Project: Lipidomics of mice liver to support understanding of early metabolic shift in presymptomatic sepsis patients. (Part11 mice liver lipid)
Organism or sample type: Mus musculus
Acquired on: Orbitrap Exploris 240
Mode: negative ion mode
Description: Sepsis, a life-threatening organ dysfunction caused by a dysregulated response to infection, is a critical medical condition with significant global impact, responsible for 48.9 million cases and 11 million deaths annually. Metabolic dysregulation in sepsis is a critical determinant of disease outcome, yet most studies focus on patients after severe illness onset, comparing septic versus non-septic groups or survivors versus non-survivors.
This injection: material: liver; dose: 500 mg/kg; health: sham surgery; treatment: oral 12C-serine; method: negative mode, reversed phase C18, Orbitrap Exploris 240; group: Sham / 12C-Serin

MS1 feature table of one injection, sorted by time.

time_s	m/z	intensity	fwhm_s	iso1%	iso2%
293	939.090	1.1e5	4	-	-
294	924.038	4.0e5	5	74	84
294	934.066	1.2e5	4	84	55
294	226.966	1.1e5	47	-	-
294	940.088	1.1e5	5	-	-
294	938.089	9.1e4	6	-	-
294	877.115	6.1e5	5	77	63
294	779.116	5.7e5	5	64	86
294	905.980	3.2e5	5	51	67
294	903.979	2.2e5	4	73	-
294	871.008	1.4e5	5	66	75
294	920.167	1.4e5	5	71	43
294	699.095	1.3e5	5	-	-
294	743.486	1.2e5	6	51	-
294	973.100	1.0e5	5	51	-
294	700.095	9.9e4	4	72	-
295	857.131	3.9e5	5	75	61
295	806.134	2.5e5	5	70	57
295	955.096	1.4e5	5	81	62
295	248.960	1.4e5	26	-	-
295	869.010	1.2e5	6	66	-
295	918.091	9.0e4	5	51	57
296	965.990	9.8e4	5	69	51
296	799.140	1.9e5	11	78	61
299	799.532	1.0e5	7	-	-
302	784.492	3.6e5	6	47	18
302	922.559	2.0e5	6	58	22
303	848.544	6.4e5	7	55	16
306	588.467	6.1e5	6	38	8
306	953.122	1.3e5	7	80	70
308	766.034	1.2e5	6	54	27
308	709.181	2.0e5	5	65	40
308	662.083	1.6e5	6	53	38
308	754.008	1.3e5	6	49	94
308	461.116	9.3e4	6	-	-
308	306.937	9.2e4	27	-	-
309	745.111	2.1e5	5	71	45
309	795.518	1.9e5	5	52	-
309	791.143	1.9e5	5	-	-
309	409.311	1.5e5	6	38	-
310	724.083	5.9e5	4	53	45
310	822.529	4.5e5	7	52	-
310	708.021	4.2e5	6	41	20
310	207.837	2.8e5	18	-	-
310	205.840	2.8e5	18	-	-
310	798.529	2.7e5	7	53	22
310	728.107	2.4e5	5	60	84
310	718.047	2.1e5	5	33	-
310	738.136	2.0e5	3	-	-
310	695.996	1.9e5	5	51	59
310	764.037	1.8e5	5	62	-
310	739.136	1.6e5	5	71	33
310	693.997	1.4e5	5	52	-
310	225.897	1.3e5	3	-	-
310	671.099	1.2e5	5	-	-
310	239.949	1.2e5	5	-	-
310	712.059	1.1e5	4	-	-
310	229.920	1.1e5	20	-	-
310	672.100	9.5e4	5	-	-
310	881.518	4.6e5	5	50	26
310	219.845	4.1e5	74	-	-
310	249.978	2.4e5	4	12	-
310	235.926	2.2e5	4	-	-
310	352.853	1.3e5	4	-	-
310	209.834	9.9e4	11	-	-
311	769.502	5.7e5	6	46	-
314	255.822	1.2e5	71	-	-
314	829.115	2.6e5	5	71	-
315	892.531	3.7e5	6	46	-
315	755.115	2.7e5	4	55	58
315	814.514	1.4e5	6	-	-
315	960.517	1.3e5	4	-	-
315	1022.488	1.2e5	4	67	-
316	812.127	2.2e5	6	-	-
316	954.500	1.8e5	6	-	-
316	838.013	1.0e5	4	-	-
316	681.421	9.6e4	5	-	-
316	833.034	4.4e5	5	-	-
316	791.144	3.8e5	6	75	-
316	836.032	2.5e5	5	56	-
316	257.819	1.6e5	49	-	-
316	930.011	1.6e5	5	-	-
316	343.994	1.4e5	25	-	-
316	891.008	1.1e5	4	-	-
317	903.116	2.2e5	5	71	-
317	201.071	1.9e5	7	-	-
317	894.082	1.5e5	8	69	-
317	893.085	1.2e5	6	-	-
317	227.493	1.1e5	6	-	-
318	802.121	6.4e5	5	67	52
318	831.113	6.1e5	6	80	88
318	632.493	3.7e5	6	40	-
318	653.088	2.2e5	3	52	51
318	928.013	1.5e5	5	-	-
318	841.029	1.1e5	6	-	-
318	310.871	9.8e4	6	-	-
318	498.848	9.1e4	34	-	-
318	789.144	7.0e5	6	78	-
318	203.087	4.8e5	6	-	-
318	835.032	3.8e5	6	-	-
318	815.141	3.5e5	6	-	-
318	816.140	3.3e5	5	64	-
318	834.036	2.9e5	6	-	-
318	203.074	2.5e5	6	-	-
318	909.088	2.1e5	5	92	103
318	588.466	1.6e5	7	-	-
318	843.025	1.2e5	6	69	-
318	813.125	1.1e5	6	-	-
319	907.534	1.6e5	5	-	-
319	978.501	2.7e5	7	50	-
319	799.140	1.9e5	24	-	-
319	829.482	1.3e5	6	-	-
319	828.153	1.1e5	6	200	-
319	731.176	9.5e4	5	-	-
320	1046.490	1.8e5	6	52	-
320	838.515	1.7e5	6	64	47
320	800.141	1.6e5	20	-	-
320	729.177	1.6e5	7	-	-
320	801.139	1.4e5	17	-	-
320	984.519	1.4e5	7	55	-
321	916.531	4.5e5	7	59	-
321	1028.516	1.3e5	6	46	-
321	834.507	9.5e4	6	53	-
321	900.506	9.2e4	5	-	-
321	966.546	2.6e5	7	62	-
321	888.530	1.0e5	5	-	-
323	760.492	4.5e5	7	49	12
324	1007.148	4.2e5	6	84	-
324	785.180	3.4e5	6	64	56
324	931.130	3.4e5	6	63	46
324	803.105	3.2e5	5	73	66
324	929.131	2.9e5	6	85	-
324	956.151	2.7e5	6	81	72
325	822.070	6.8e5	5	62	102
325	1009.131	4.4e5	6	80	64
325	832.099	4.0e5	5	67	83
325	814.041	2.4e5	5	52	50
325	812.041	1.9e5	5	57	-
325	863.157	1.6e5	6	71	63
325	876.158	1.3e5	14	-	-
325	827.227	1.1e5	5	61	71
325	576.863	1.0e5	19	-	-
325	1030.047	1.0e5	5	64	52
325	842.127	9.9e4	5	67	51
325	1028.050	9.1e4	4	99	-
329	832.513	1.7e5	8	-	-
331	987.476	3.5e5	5	53	22
331	734.477	1.2e5	5	56	-
331	973.487	1.1e5	7	57	-
331	955.485	1.0e5	5	67	-
331	1071.430	9.5e4	5	-	-
331	925.505	5.9e5	5	48	-
331	1055.463	2.2e5	5	46	22
331	993.491	1.9e5	6	57	-
331	909.090	1.3e5	6	-	-
331	910.091	1.2e5	6	-	-
332	798.529	6.0e5	6	41	13
332	868.003	3.5e5	6	66	95
332	882.026	3.0e5	7	43	-
332	789.144	2.5e5	5	67	49
332	832.113	1.8e5	5	-	-
332	833.034	1.7e5	5	79	86
332	911.089	1.2e5	4	39	-
332	803.117	1.2e5	4	-	-
332	203.082	1.0e5	7	-	-
333	831.113	1.8e5	5	-	-
333	802.121	1.4e5	5	-	-
333	815.138	1.4e5	5	80	66
333	928.015	1.2e5	5	60	103
333	811.128	1.1e5	5	58	37
333	248.960	1.0e5	43	-	-
334	871.999	2.0e5	6	46	30
335	881.030	5.7e5	7	-	-
335	239.949	2.7e5	3	-	-
335	212.911	2.3e5	3	-	-
335	225.897	2.2e5	3	-	-
335	903.116	1.1e5	6	-	-
335	902.114	1.1e5	6	-	-
335	514.835	9.7e4	3	-	-
336	736.492	4.8e5	7	50	13
338	1004.519	3.9e5	8	59	21
338	864.531	2.6e5	8	57	46
338	1010.535	2.3e5	8	59	22
338	254.957	1.7e5	46	-	-
338	891.550	1.5e5	7	-	-
338	932.519	1.3e5	7	62	44
338	1140.493	1.1e5	8	65	-
339	956.153	3.5e5	6	82	76
339	929.132	3.0e5	7	89	-
339	1072.506	2.8e5	8	54	25
339	932.130	2.0e5	7	-	-
339	958.521	1.3e5	9	56	-
339	1055.130	9.6e4	5	89	65
340	849.111	1.8e5	5	80	57
340	1028.049	1.3e5	8	86	103
340	504.135	1.3e5	15	-	-
340	730.178	1.0e5	7	-	-
340	203.074	9.5e4	9	-	-
340	1134.476	9.4e4	7	53	-
340	1013.492	2.8e5	7	-	-
340	203.087	2.5e5	9	-	-
340	1019.507	1.6e5	7	53	50
340	492.109	1.2e5	21	-	-
340	999.503	1.1e5	7	93	53
340	274.960	1.0e5	9	-	-
340	512.166	9.8e4	10	36	34
341	235.926	5.4e5	3	-	-
341	239.949	3.5e5	4	-	-
341	215.868	3.2e5	7	-	-
341	225.897	3.2e5	4	-	-
341	1038.078	3.0e5	5	84	70
341	217.866	2.3e5	5	-	-
341	231.932	2.3e5	7	-	-
341	229.920	2.1e5	4	-	-
341	205.988	1.8e5	3	-	-
341	1081.478	1.5e5	7	56	-
341	892.087	1.5e5	4	49	-
341	227.894	1.3e5	5	-	-
341	880.030	1.2e5	5	-	-
341	239.903	1.2e5	7	-	-
341	241.946	1.1e5	4	-	-
341	1090.478	9.9e4	9	-	-
341	421.226	9.2e4	14	-	-
341	731.177	9.1e4	7	60	-
341	209.834	9.0e4	10	-	-
342	951.522	4.5e5	7	47	21
342	491.359	1.5e5	7	32	-
342	729.177	1.4e5	6	-	-
342	804.479	1.4e5	7	58	-
342	981.502	1.0e5	5	-	-
342	810.507	5.0e5	7	53	14
342	890.450	3.2e5	6	41	-
342	502.138	1.9e5	13	30	-
342	901.506	1.6e5	7	54	-
342	1022.489	1.6e5	10	65	37
342	958.436	1.5e5	5	48	-
342	814.515	1.4e5	7	56	65
342	1014.497	1.4e5	7	35	-
342	955.128	1.2e5	13	-	-
342	866.450	1.0e5	7	51	-
343	789.144	5.8e5	5	60	54
343	857.131	4.1e5	6	75	-
343	779.115	2.2e5	6	-	-
343	781.113	1.8e5	7	56	45
343	896.466	1.5e5	7	50	-
343	465.247	1.1e5	14	-	-
344	892.531	5.0e5	7	51	15
344	828.479	3.7e5	7	59	16
344	954.501	2.4e5	7	57	24
344	780.116	1.9e5	5	-	-
344	960.519	1.8e5	8	40	-
344	748.118	1.1e5	5	48	-
344	863.162	5.8e5	5	79	71
344	817.158	3.6e5	6	79	62
344	842.516	1.7e5	7	47	-
344	848.040	1.5e5	5	83	92
344	853.135	1.4e5	5	58	82
344	880.151	1.3e5	4	51	58
344	801.120	1.2e5	7	67	-
344	728.109	1.1e5	4	-	-
345	252.997	2.3e5	16	-	-
345	727.107	1.3e5	5	-	-
345	655.067	1.1e5	6	64	60
346	979.130	1.8e5	6	87	80
346	904.486	9.1e4	7	-	-
348	935.124	1.5e5	7	-	-
348	1028.050	3.0e5	6	77	95
348	1038.078	1.8e5	5	61	54
349	929.132	4.4e5	8	80	106
349	956.151	3.7e5	7	90	75
349	849.111	1.5e5	5	60	-
349	952.139	1.4e5	9	-	-
349	1018.020	1.1e5	6	78	104
349	1056.130	1.0e5	5	74	39
349	985.049	9.5e4	5	70	34
350	733.549	1.3e5	7	42	-
350	984.052	9.3e4	5	-	-
350	983.050	9.2e4	7	-	-
350	808.513	2.7e5	10	51	-
352	780.043	2.5e5	5	52	45
352	778.045	2.2e5	5	75	-
352	788.073	1.6e5	6	58	72
352	741.154	1.3e5	6	59	-
352	989.491	1.0e5	6	58	-
354	927.522	1.7e5	6	54	15
354	836.544	5.6e5	7	57	22
354	221.842	2.9e5	74	-	-
355	939.161	2.5e5	6	73	75
356	1004.508	1.3e5	10	82	-
356	313.054	1.2e5	22	-	-
356	769.502	1.0e5	7	-	-
356	802.122	2.3e5	7	-	-
356	920.481	1.3e5	7	51	-
356	828.155	1.1e5	7	-	-
356	884.503	1.1e5	5	-	-
357	870.002	5.2e5	6	57	60
357	868.003	4.3e5	6	-	-
357	869.005	4.1e5	5	-	-
357	909.088	2.0e5	6	-	-
357	835.032	1.5e5	5	41	-
357	1487.283	1.5e5	4	80	105
357	952.492	1.4e5	7	-	-
357	1060.461	1.3e5	9	60	-
357	988.465	1.2e5	9	-	-
357	885.518	9.6e4	5	-	-
358	930.502	6.4e5	7	55	19
358	341.049	4.8e5	76	18	-
358	888.061	4.1e5	6	68	59
358	998.489	4.0e5	8	57	-
358	831.113	3.7e5	6	75	77
358	936.519	3.3e5	9	41	16
358	815.139	2.7e5	5	58	-
358	204.974	2.4e5	48	-	-
358	1066.478	2.3e5	7	48	-
358	905.113	2.0e5	7	76	71
358	858.502	2.0e5	7	-	-
358	228.960	2.0e5	14	-	-
358	852.507	1.9e5	7	51	-
358	910.090	1.9e5	6	85	37
358	903.118	1.6e5	5	59	-
358	1128.448	1.4e5	7	63	-
358	914.524	1.4e5	6	50	-
358	830.153	1.0e5	5	61	-
358	902.113	9.1e4	9	-	-
358	790.516	4.0e5	7	52	38
358	817.534	1.9e5	6	47	-
358	671.099	1.6e5	7	67	57
358	833.035	1.4e5	6	-	-
358	1134.467	1.3e5	9	-	-
358	928.015	1.3e5	5	51	68
359	565.281	1.4e5	13	-	-
359	962.520	1.0e5	7	-	-
359	926.490	9.8e4	9	-	-
360	306.937	1.6e5	29	-	-
360	261.892	1.1e5	21	-	-
361	215.869	2.6e5	7	-	-
361	249.978	2.4e5	5	-	-
361	225.897	2.0e5	3	-	-
361	239.949	1.8e5	6	-	-
361	229.874	1.6e5	9	-	-
361	512.166	1.1e5	7	-	-
361	308.907	1.1e5	7	-	-
361	231.917	1.0e5	10	-	-
361	263.889	1.0e5	9	-	-
362	954.122	3.1e5	5	73	-
362	953.122	3.1e5	7	-	-
362	607.328	2.3e5	30	47	-
362	271.007	1.8e5	10	-	-
362	917.468	9.8e4	5	-	-
363	840.531	5.3e5	7	69	47
363	346.018	4.5e5	12	-	-
363	986.534	4.3e5	8	68	-
363	902.522	3.3e5	8	-	-
363	817.151	3.0e5	6	74	77
363	900.575	2.7e5	9	-	-
363	855.498	1.9e5	10	-	-
363	491.359	1.5e5	5	-	-
363	922.482	1.4e5	9	-	-
363	909.521	1.4e5	5	-	-
363	602.482	1.1e5	4	-	-
363	1050.509	1.1e5	5	-	-
363	1179.466	1.0e5	4	-	-
363	864.070	3.0e5	5	55	82
363	874.099	2.0e5	4	82	-
363	867.550	1.9e5	8	-	-
363	1002.508	1.8e5	5	48	-
363	986.473	1.5e5	3	-	-
363	828.561	1.3e5	5	-	-
363	854.042	1.3e5	4	78	-
363	1110.474	1.2e5	5	103	-
363	1054.455	1.1e5	3	-	-
364	746.170	6.5e5	5	70	63
364	1116.493	3.0e5	7	-	-
364	892.532	3.0e5	9	60	-
364	916.466	2.6e5	6	-	-
364	684.172	2.3e5	6	-	-
364	935.530	1.8e5	7	-	-
364	856.040	1.6e5	5	51	-
364	773.203	1.5e5	6	-	-
364	970.491	1.5e5	5	67	-
364	965.543	1.2e5	4	-	-
364	1012.533	1.0e5	5	-	-
365	1048.505	4.3e5	9	63	-
365	854.494	4.0e5	7	-	-
365	683.172	3.2e5	5	-	-
365	908.518	2.9e5	9	-	-
365	1026.114	2.7e5	8	-	-
365	685.171	2.0e5	3	-	-
365	934.522	1.6e5	7	-	-
365	1104.142	1.3e5	3	-	-
365	768.189	9.1e4	4	-	-
365	920.184	3.6e5	10	-	-
365	203.082	3.2e5	10	-	-
366	921.181	5.0e5	10	-	-
367	923.178	2.9e5	9	-	-
367	1027.116	2.4e5	8	67	-
367	872.468	1.9e5	5	-	-
367	961.229	1.2e5	7	-	-
367	989.209	5.1e5	7	68	-
367	991.189	4.7e5	10	-	-
